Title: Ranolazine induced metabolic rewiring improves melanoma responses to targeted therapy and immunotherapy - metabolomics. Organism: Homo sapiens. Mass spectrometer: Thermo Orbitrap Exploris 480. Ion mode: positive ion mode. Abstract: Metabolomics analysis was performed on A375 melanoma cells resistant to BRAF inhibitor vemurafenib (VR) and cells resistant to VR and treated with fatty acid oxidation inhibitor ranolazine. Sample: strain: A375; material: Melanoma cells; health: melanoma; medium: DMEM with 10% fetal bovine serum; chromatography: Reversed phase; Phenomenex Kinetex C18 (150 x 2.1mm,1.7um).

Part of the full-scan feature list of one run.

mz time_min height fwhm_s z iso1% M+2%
216.923 0.71 1.2e6 2 - - -
164.930 0.71 1.6e7 2 - - -
222.889 0.71 5.4e6 2 - - -
80.948 0.71 1.1e7 2 - - -
82.945 0.71 4.1e6 2 - - -
342.847 0.72 1.8e6 5 - - -
98.984 0.72 1.5e7 1 - - -
284.889 0.72 1.4e6 5 - - -
98.984 0.73 1.6e7 1 - - -
262.907 0.73 4.4e6 5 - - -
320.866 0.73 1.4e6 5 - - -
382.866 0.74 1.3e6 2 - - -
282.279 0.75 1.6e6 89 1 21 -
240.925 0.75 9.7e5 4 - - -
268.104 0.75 5.5e6 2 1 10 -
330.073 0.75 2.8e6 2 1 10 5
98.984 0.75 2.7e7 1 1 0 1
308.091 0.76 9.5e6 2 1 11 1
98.984 0.77 2.8e7 1 1 0 -
112.112 0.77 2.9e6 2 - - -
148.043 0.77 2.1e6 2 1 5 4
182.081 0.77 1.4e6 3 1 11 -
256.264 0.79 1.1e6 85 - - -
172.977 0.84 9.1e5 12 1 4 -
308.091 0.85 4.1e6 3 1 11 4
132.102 0.87 3.7e6 7 - - -
132.102 0.89 4.6e6 2 1 7 -
159.113 0.90 1.4e6 33 - - -
132.102 0.91 4.2e6 1 - - -
132.102 1.03 3.9e6 3 - - -
81.521 1.05 1.6e6 16 - - -
90.526 1.07 2.0e6 18 - - -
81.521 1.07 1.7e6 3 - - -
158.003 1.09 9.7e5 15 - - -
89.507 1.09 1.8e6 19 - - -
98.512 1.09 1.8e6 19 - - -
166.086 1.10 1.3e6 6 - - -
81.521 1.11 1.7e6 1 - - -
158.003 1.11 9.3e5 2 - - -
98.512 1.12 1.8e6 10 - - -
90.526 1.14 2.1e6 4 - - -
158.003 1.14 1.0e6 2 - - -
90.526 1.18 2.1e6 2 - - -
166.086 1.18 2.1e6 5 - - -
89.507 1.18 1.8e6 6 - - -
158.003 1.19 1.0e6 2 - - -
89.507 1.22 1.8e6 2 - - -
159.113 1.24 1.4e6 9 - - -
90.526 1.25 2.2e6 3 - - -
81.521 1.25 1.8e6 9 - - -
166.086 1.27 2.2e6 7 - - -
297.082 1.31 9.5e5 50 - - -
158.003 1.34 1.0e6 9 - - -
90.526 1.36 2.2e6 5 - - -
81.521 1.38 1.9e6 7 - - -
98.512 1.38 1.8e6 4 - - -
166.086 1.39 2.3e6 1 - - -
159.113 1.39 1.5e6 2 - - -
89.507 1.40 1.8e6 16 - - -
166.086 1.43 2.9e6 3 1 11 -
90.526 1.43 2.3e6 3 - - -
158.003 1.43 1.0e6 5 - - -
166.086 1.45 3.0e6 2 - - -
98.512 1.45 1.8e6 1 - - -
159.113 1.48 1.5e6 4 - - -
158.003 1.48 1.2e6 4 - - -
90.526 1.49 2.2e6 5 - - -
89.507 1.51 1.8e6 3 - - -
159.113 1.52 1.5e6 6 - - -
158.003 1.53 1.2e6 11 - - -
90.526 1.56 2.1e6 3 - - -
89.507 1.56 1.6e6 1 - - -
89.507 1.58 1.7e6 2 - - -
81.521 1.59 1.6e6 12 - - -
90.526 1.61 1.9e6 12 - - -
98.512 1.61 1.8e6 2 - - -
159.113 1.62 1.4e6 25 - - -
158.961 1.67 9.5e5 47 1 4 -
80.050 1.69 1.7e6 4 - - -
80.050 1.73 2.3e6 4 - - -
220.118 1.74 2.3e6 2 1 10 2
606.783 1.75 1.2e6 1 - - -
606.532 1.75 9.2e5 1 2 87 -
80.050 1.77 3.2e6 4 - - -
205.097 1.78 1.3e7 1 1 12 -
188.071 1.78 8.4e6 1 1 12 -
110.020 1.80 1.2e6 6 - - -
245.186 1.80 1.1e6 1 1 14 -
279.170 1.81 1.1e6 1 1 15 -
293.100 1.81 1.0e7 1 1 13 1
165.076 1.81 3.4e6 1 1 7 2
563.210 1.81 3.1e6 1 1 29 6
335.106 1.81 1.7e6 1 1 17 4
271.118 1.81 1.1e6 1 1 14 -
288.144 1.81 1.1e6 1 1 14 -
241.204 1.83 4.5e6 2 2 35 -
215.125 1.83 1.5e6 2 1 9 -
329.160 1.84 1.0e6 81 - - -
403.233 1.84 8.1e6 86 - - -
343.212 1.84 9.7e5 83 - - -
342.264 1.85 5.8e6 1 1 22 2
80.050 1.85 5.7e6 2 - - -
111.020 1.86 3.3e6 2 - - -
425.215 1.86 2.2e6 15 1 21 -
404.236 1.87 1.8e6 86 - - -
89.507 1.87 1.9e6 8 - - -
172.133 1.88 2.2e6 82 1 11 -
99.512 1.88 1.1e6 4 - - -
111.020 1.88 4.5e6 2 - - -
110.020 1.88 3.4e6 4 - - -
353.117 1.88 1.7e6 2 1 16 -
112.018 1.89 1.8e6 4 - - -
273.167 1.89 1.3e6 2 1 12 -
137.133 1.90 1.2e6 2 1 11 -
246.243 1.90 2.2e6 1 1 15 -
110.020 1.91 4.5e6 2 - - -
89.507 1.91 2.5e6 2 - - -
202.217 1.91 1.3e6 1 1 13 -
115.075 1.91 1.1e6 2 1 7 -
80.050 1.94 8.6e6 6 - - -
185.115 1.94 2.9e6 2 1 8 -
163.133 1.94 2.0e6 2 1 10 -
89.507 1.95 3.1e6 2 - - -
367.209 1.95 9.4e5 2 1 19 -
110.020 1.95 6.5e6 2 - - -
274.274 1.98 8.4e6 2 1 17 1
230.248 1.98 4.7e6 1 1 14 -
455.168 1.98 1.8e6 2 1 27 -
288.253 1.98 1.4e6 2 1 19 -
89.507 1.99 3.9e6 2 - - -
244.191 1.99 2.0e6 1 1 14 -
226.180 1.99 1.7e6 2 1 15 -
80.050 1.99 1.1e7 2 - - -
110.020 1.99 8.5e6 4 - - -
272.258 1.99 2.6e6 2 1 19 -
405.285 1.99 1.3e6 2 1 26 -
427.267 2.00 4.2e6 2 1 24 3
387.274 2.00 1.5e6 2 1 24 -
80.050 2.00 1.1e7 1 - - -
89.507 2.00 3.9e6 2 - - -
98.512 2.00 3.3e6 12 - - -
113.964 2.00 1.3e6 11 - - -
129.055 2.02 6.8e6 1 1 8 -
388.176 2.02 5.4e6 1 1 21 3
386.108 2.02 3.6e6 3 1 29 -
406.186 2.02 2.0e6 2 1 26 -
91.055 2.02 1.2e6 1 - - -
675.544 2.02 9.0e5 9 - - -
359.149 2.03 3.1e8 2 1 22 3
376.175 2.03 2.6e8 2 1 22 3
381.131 2.03 1.6e8 2 1 23 3
447.180 2.03 1.2e8 2 1 30 4
734.317 2.03 3.6e7 2 1 44 11
739.273 2.03 2.9e7 2 1 43 12
341.138 2.03 2.9e7 2 1 21 2
165.076 2.03 2.6e7 1 1 6 2
253.107 2.03 1.8e7 2 1 13 1
438.191 2.03 1.3e7 2 1 25 4
147.065 2.03 1.2e7 2 1 7 -
402.191 2.03 7.6e6 1 1 22 2
744.251 2.03 7.2e6 2 2 95 -
235.096 2.03 6.9e6 2 1 13 -
91.054 2.03 6.6e6 2 1 6 -
565.179 2.03 5.9e6 2 2 77 -
271.118 2.03 5.6e6 2 1 16 -
251.091 2.03 4.5e6 2 1 13 -
404.207 2.03 4.4e6 2 1 27 3
267.086 2.03 4.2e6 2 1 15 -
734.570 2.03 4.0e6 11 1 36 12
183.086 2.03 2.5e6 1 - - -
357.134 2.03 2.5e6 1 - - -
81.591 2.03 1.9e6 2 - - -
82.142 2.03 1.4e6 2 - - -
111.044 2.03 1.4e6 2 - - -
249.076 2.03 1.4e6 2 1 16 -
772.585 2.03 1.2e6 12 1 71 -
418.186 2.03 1.1e6 1 1 16 -
355.118 2.03 1.1e6 1 1 19 -
416.207 2.03 9.8e5 1 1 35 -
89.788 2.03 9.6e5 1 - - -
69.033 2.03 9.4e5 2 - - -
760.585 2.03 1.7e7 12 1 42 11
786.601 2.03 6.7e6 12 1 49 12
85.076 2.03 2.3e6 2 - - -
227.551 2.03 2.2e6 3 2 23 -
746.570 2.03 2.2e6 12 1 51 11
730.539 2.03 1.6e6 12 1 39 12
248.064 2.03 1.6e6 3 2 24 -
227.408 2.03 1.4e6 2 - - -
230.248 2.03 1.4e6 2 - - -
755.247 2.03 1.4e6 3 1 45 16
704.523 2.03 1.4e6 10 1 40 10
107.049 2.03 1.3e6 2 - - -
397.105 2.04 9.4e6 3 1 20 7
343.296 2.04 2.2e6 2 1 14 -
386.610 2.04 1.7e6 3 2 62 -
295.227 2.04 1.7e6 2 1 17 -
331.248 2.05 4.0e6 2 1 23 -
299.110 2.05 3.7e6 2 1 13 -
202.078 2.05 1.6e6 3 1 11 -
353.230 2.05 1.1e6 1 1 16 -
482.324 2.05 1.1e6 4 1 30 -
427.267 2.06 2.6e6 1 1 21 -
277.128 2.06 2.5e6 2 1 12 -
405.285 2.06 1.3e6 2 1 23 -
391.284 2.06 1.0e6 14 - - -
80.050 2.07 1.4e7 2 - - -
110.020 2.07 8.5e6 2 - - -
496.340 2.07 2.3e6 3 1 26 5
154.990 2.07 1.6e6 31 - - -
228.196 2.09 6.9e6 2 1 13 -
89.507 2.09 4.0e6 3 - - -
213.146 2.10 1.3e6 2 1 10 -
110.020 2.10 9.4e6 3 - - -
80.050 2.11 1.5e7 1 - - -
163.112 2.11 2.4e6 1 1 11 -
768.554 2.11 9.0e5 17 1 48 14
300.290 2.11 3.2e6 2 1 19 -
295.227 2.11 9.5e5 1 1 19 -
80.050 2.12 1.6e7 2 - - -
331.248 2.12 3.1e6 2 1 20 -
353.230 2.12 1.4e6 2 1 21 -
85.076 2.13 2.9e6 3 - - -
110.020 2.14 8.1e6 1 - - -
80.050 2.15 1.8e7 1 - - -
89.507 2.15 3.8e6 3 - - -
110.020 2.15 8.5e6 4 - - -
158.154 2.16 4.7e6 2 1 11 -
80.050 2.18 1.9e7 2 - - -
83.060 2.18 4.2e6 1 - - -
85.076 2.18 3.9e6 1 - - -
87.092 2.18 1.6e6 2 - - -
128.118 2.18 1.1e6 2 1 7 -
490.080 2.19 3.0e7 1 1 25 35
113.071 2.20 4.5e6 2 - - -
140.082 2.20 1.8e6 4 1 9 -
99.055 2.20 1.5e6 2 - - -
110.020 2.20 9.7e6 2 - - -
80.050 2.21 2.2e7 1 - - -
83.060 2.23 3.6e6 4 - - -
99.055 2.23 1.1e6 2 - - -
170.096 2.24 1.0e6 2 1 13 -
89.507 2.25 3.6e6 1 - - -
80.050 2.25 2.2e7 4 - - -
89.507 2.26 3.1e6 1 - - -
195.102 2.26 1.5e6 1 1 10 -
110.020 2.29 9.2e6 3 - - -
182.985 2.29 1.5e6 22 - - -
110.522 2.29 9.0e5 25 - - -
110.020 2.30 1.0e7 6 - - -
80.050 2.30 2.5e7 3 - - -
464.207 2.31 1.3e6 2 1 31 -
80.050 2.33 2.5e7 1 - - -
395.363 2.35 4.4e6 2 1 26 3
80.050 2.38 2.7e7 4 1 0 -
89.507 2.38 3.2e6 3 - - -
399.251 2.39 1.9e6 2 1 18 -
110.020 2.40 7.4e6 1 - - -
113.071 2.40 3.5e6 1 - - -
83.060 2.40 3.5e6 1 - - -
124.087 2.40 3.3e6 2 - - -
99.055 2.40 1.5e6 1 - - -
110.020 2.41 5.2e6 1 - - -
528.411 2.41 9.2e5 1 1 28 -
113.071 2.42 3.6e6 1 - - -
85.076 2.42 3.4e6 1 - - -
279.159 2.42 1.7e6 1 1 16 -
80.050 2.43 2.6e7 1 - - -
87.092 2.43 1.3e6 2 1 3 -
113.071 2.43 4.5e6 1 1 6 -
83.060 2.43 4.2e6 2 - - -
85.076 2.43 3.1e6 2 - - -
81.045 2.43 2.9e6 4 - - -
140.082 2.43 1.6e6 1 - - -
395.277 2.44 1.5e6 3 1 23 -
89.507 2.45 3.2e6 2 - - -
182.985 2.45 1.3e6 9 - - -
110.020 2.45 4.6e6 2 - - -
113.071 2.46 2.8e6 1 - - -
83.060 2.47 3.3e6 1 - - -
124.087 2.47 3.2e6 1 1 6 -
99.055 2.47 2.1e6 1 - - -
87.092 2.47 1.2e6 1 - - -
154.990 2.47 1.1e6 10 1 4 4
140.082 2.47 9.2e5 2 - - -
81.045 2.47 2.9e6 3 - - -
80.050 2.47 2.5e7 2 - - -
80.050 2.48 2.3e7 1 - - -
113.071 2.49 2.3e6 1 - - -
80.050 2.49 2.8e7 1 - - -
89.507 2.49 2.2e6 2 - - -
99.055 2.49 1.9e6 1 - - -
80.050 2.50 2.5e7 1 - - -
110.020 2.50 4.5e6 1 - - -
80.050 2.52 2.9e7 1 - - -
89.507 2.52 2.3e6 2 - - -
83.061 2.53 2.9e6 1 - - -
110.020 2.54 4.7e6 1 - - -
89.507 2.55 2.2e6 3 - - -
80.050 2.56 2.7e7 2 1 0 -
220.116 2.57 1.0e6 2 2 21 -
80.050 2.58 2.7e7 2 - - -
80.050 2.59 3.1e7 1 - - -
83.061 2.61 2.2e6 2 - - -
113.071 2.61 1.9e6 4 1 8 -
182.985 2.61 1.1e6 5 - - -
80.050 2.61 2.9e7 2 - - -
81.045 2.61 2.8e6 3 - - -
85.076 2.61 2.4e6 2 - - -
99.055 2.61 1.5e6 3 - - -
80.050 2.62 2.9e7 1 - - -
110.020 2.62 4.0e6 1 - - -
98.512 2.63 1.1e6 2 - - -
80.050 2.64 3.3e7 2 1 5 -
89.507 2.64 1.9e6 2 - - -
468.390 2.64 1.4e6 2 1 26 4
80.050 2.65 3.2e7 2 1 6 -
424.363 2.65 1.3e6 2 1 28 4
89.507 2.65 2.0e6 1 - - -
98.512 2.65 1.1e6 1 - - -
182.985 2.65 1.0e6 3 - - -
429.319 2.65 9.3e5 2 1 24 4
110.020 2.66 4.9e6 2 - - -
81.053 2.66 2.1e6 28 - - -
113.071 2.66 3.7e6 2 1 6 -
124.087 2.66 3.0e6 1 - - -
99.055 2.66 1.7e6 2 - - -
140.082 2.66 1.3e6 4 - - -
80.050 2.67 3.4e7 2 - - -
98.512 2.67 1.1e6 2 - - -
81.045 2.68 2.3e6 1 - - -
85.076 2.68 3.0e6 1 - - -
110.020 2.69 4.0e6 1 - - -
80.050 2.70 3.2e7 2 1 6 -
124.087 2.70 2.5e6 4 - - -
81.045 2.70 2.5e6 4 - - -
83.061 2.70 2.2e6 4 - - -
85.076 2.70 2.1e6 4 - - -
113.071 2.70 2.0e6 1 - - -
99.055 2.70 1.5e6 1 - - -
80.050 2.71 3.0e7 1 - - -
110.020 2.73 4.3e6 6 - - -
89.507 2.73 1.7e6 2 - - -
182.985 2.73 9.4e5 10 - - -
80.050 2.74 3.3e7 2 1 6 -
111.020 2.75 1.0e6 8 - - -
85.076 2.77 3.4e6 3 - - -
99.055 2.77 1.7e6 2 - - -
80.050 2.78 3.2e7 1 - - -
113.071 2.79 3.8e6 1 1 5 -
124.087 2.79 3.5e6 1 1 6 -
81.045 2.79 3.4e6 1 - - -
99.055 2.79 2.1e6 1 1 4 -
87.092 2.79 1.6e6 1 - - -
128.118 2.79 1.2e6 1 1 6 -
140.082 2.79 1.1e6 1 - - -
97.076 2.79 1.1e6 1 - - -
438.379 2.79 1.1e6 4 1 24 3
126.103 2.79 9.5e5 1 1 7 -
111.092 2.79 9.0e5 1 - - -
80.050 2.80 2.9e7 1 - - -
80.050 2.81 3.4e7 3 1 0 -
80.050 2.83 3.3e7 1 1 0 -
394.353 2.83 1.2e6 4 1 24 -
80.050 2.84 3.1e7 2 1 7 -
110.020 2.84 3.3e6 1 - - -
99.055 2.84 1.7e6 1 - - -
87.092 2.84 1.2e6 2 - - -
234.132 2.87 9.7e5 6 2 24 -
358.244 2.87 1.1e6 4 2 48 -
113.071 2.88 2.7e6 2 - - -
331.284 2.88 4.1e6 3 1 21 2
313.274 2.88 2.3e6 3 1 20 2
353.266 2.88 1.6e6 2 1 21 2
81.045 2.89 2.3e6 2 - - -
80.050 2.91 1.1e7 1 - - -
80.050 2.92 1.4e7 1 - - -
782.567 2.92 1.6e6 10 1 47 -
80.050 2.92 1.8e7 1 - - -
83.061 2.93 3.4e6 1 - - -
140.082 2.93 1.1e6 1 - - -
80.050 2.93 2.0e7 2 1 0 -
80.050 2.97 2.2e7 2 - - -
80.050 2.97 2.0e7 1 - - -
80.050 2.98 1.9e7 3 - - -
81.045 2.98 3.2e6 4 - - -
113.071 2.98 2.8e6 2 1 5 -
124.087 2.98 2.4e6 4 - - -
83.060 2.98 2.3e6 2 - - -
99.055 2.98 1.8e6 2 - - -
80.050 3.02 2.0e7 1 - - -
81.045 3.02 2.9e6 4 - - -
80.050 3.04 2.3e7 1 - - -
80.050 3.05 1.9e7 1 - - -
124.087 3.05 1.6e6 2 - - -
80.050 3.06 2.3e7 1 - - -
124.087 3.06 2.1e6 1 - - -
113.071 3.06 2.1e6 1 - - -
99.055 3.07 1.5e6 2 - - -
110.020 3.07 1.3e6 6 - - -
